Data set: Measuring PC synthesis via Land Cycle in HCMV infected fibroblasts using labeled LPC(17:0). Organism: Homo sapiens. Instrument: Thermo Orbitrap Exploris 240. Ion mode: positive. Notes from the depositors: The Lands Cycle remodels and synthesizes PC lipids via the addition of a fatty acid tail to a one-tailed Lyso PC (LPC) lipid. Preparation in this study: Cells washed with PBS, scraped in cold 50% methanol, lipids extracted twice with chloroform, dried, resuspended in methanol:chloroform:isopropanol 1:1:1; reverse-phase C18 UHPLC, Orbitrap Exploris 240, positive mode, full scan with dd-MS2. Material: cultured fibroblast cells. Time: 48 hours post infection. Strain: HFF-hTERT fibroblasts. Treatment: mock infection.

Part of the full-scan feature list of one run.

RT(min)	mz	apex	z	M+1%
5.08	391.3205	6.7e4	-	-
5.09	323.2559	9.0e4	-	-
5.10	654.3319	4.5e5	1	46
5.10	374.3629	4.3e5	-	-
5.10	533.5018	2.4e5	1	41
5.10	579.4266	1.6e5	2	45
5.10	496.4209	1.5e5	1	41
5.10	446.3475	1.1e5	-	-
5.10	539.5508	1.1e5	-	-
5.10	574.3867	8.8e4	-	-
5.10	702.3973	6.7e4	-	-
5.10	533.3434	6.5e4	-	-
5.11	962.7350	2.7e5	1	59
5.11	622.4079	2.7e5	1	36
5.11	490.3843	2.6e5	2	51
5.11	326.3054	2.3e5	-	-
5.11	726.4923	1.8e5	-	-
5.11	580.3609	9.9e4	-	-
5.11	451.3030	9.5e4	-	-
5.11	508.3398	8.5e4	-	-
5.11	527.2914	7.7e4	-	-
5.11	492.3236	6.4e4	-	-
5.11	724.4102	6.4e4	-	-
5.12	354.3367	2.0e5	1	23
5.12	674.5045	6.9e4	-	-
5.12	422.2173	6.9e4	-	-
5.13	376.3188	1.1e5	-	-
5.13	730.5679	1.1e5	1	46
5.13	636.4596	8.7e4	-	-
5.13	774.5939	7.6e4	-	-
5.14	526.2881	2.0e5	-	-
5.14	251.0468	1.5e5	-	-
5.14	341.3051	1.2e5	-	-
5.14	650.4993	1.2e5	-	-
5.14	557.4137	1.2e5	2	69
5.14	375.3664	1.1e5	-	-
5.14	455.4571	9.5e4	-	-
5.14	551.3551	7.2e4	-	-
5.14	727.4956	7.0e4	-	-
5.15	614.5354	8.0e5	1	38
5.15	535.3969	6.7e5	1	33
5.15	504.3060	5.4e5	1	30
5.15	367.3319	1.8e5	-	-
5.15	336.3263	1.8e5	1	31
5.15	608.5224	1.7e5	-	-
5.15	546.3998	1.6e5	1	30
5.15	294.2792	1.5e5	-	-
5.15	572.4885	1.0e5	-	-
5.15	452.3945	9.4e4	-	-
5.16	421.3094	1.5e5	-	-
5.16	377.2153	9.9e4	-	-
5.16	756.6520	9.3e4	-	-
5.16	582.3164	8.9e4	-	-
5.16	784.5783	8.3e4	-	-
5.16	356.2844	7.4e4	-	-
5.16	466.2800	6.4e4	-	-
5.17	546.3530	2.7e5	1	36
5.17	441.2800	1.6e5	-	-
5.17	258.2509	1.2e5	-	-
5.17	333.2906	1.2e5	-	-
5.17	686.5416	1.1e5	1	40
5.17	769.6713	1.0e5	-	-
5.17	424.2733	9.8e4	-	-
5.17	401.2876	7.9e4	-	-
5.17	398.2767	7.9e4	-	-
5.17	865.6743	7.2e4	-	-
5.17	728.6208	6.8e4	-	-
5.17	716.5288	6.5e4	-	-
5.18	700.4548	2.0e5	1	61
5.18	702.4708	1.8e5	1	48
5.18	560.3348	1.8e5	1	36
5.18	400.2483	1.7e5	-	-
5.18	419.3159	1.1e5	-	-
5.18	606.4728	1.0e5	-	-
5.18	685.5765	9.6e4	-	-
5.18	626.4837	7.0e4	-	-
5.18	299.2944	6.2e4	-	-
5.19	770.6666	4.9e5	1	50
5.19	686.5734	3.5e5	1	44
5.19	415.2367	3.5e5	1	18
5.19	709.5396	3.0e5	1	54
5.19	369.2402	2.3e5	1	20
5.19	397.3313	2.1e5	-	-
5.19	437.2188	2.0e5	-	-
5.19	752.5076	1.8e5	1	48
5.19	505.2061	1.4e5	1	25
5.19	682.4653	1.4e5	1	40
5.19	713.5112	1.2e5	1	63
5.19	717.5265	1.1e5	-	-
5.19	646.4510	1.0e5	1	36
5.19	718.5298	8.9e4	-	-
5.19	396.2767	8.7e4	-	-
5.19	502.4092	7.6e4	-	-
5.19	613.1824	6.9e4	1	50
5.19	690.5320	6.6e4	-	-
5.20	379.2626	8.5e5	1	20
5.20	257.2476	8.2e5	-	-
5.20	401.2444	6.6e5	1	20
5.20	239.2369	5.3e5	1	19
5.20	519.4053	5.0e5	2	47
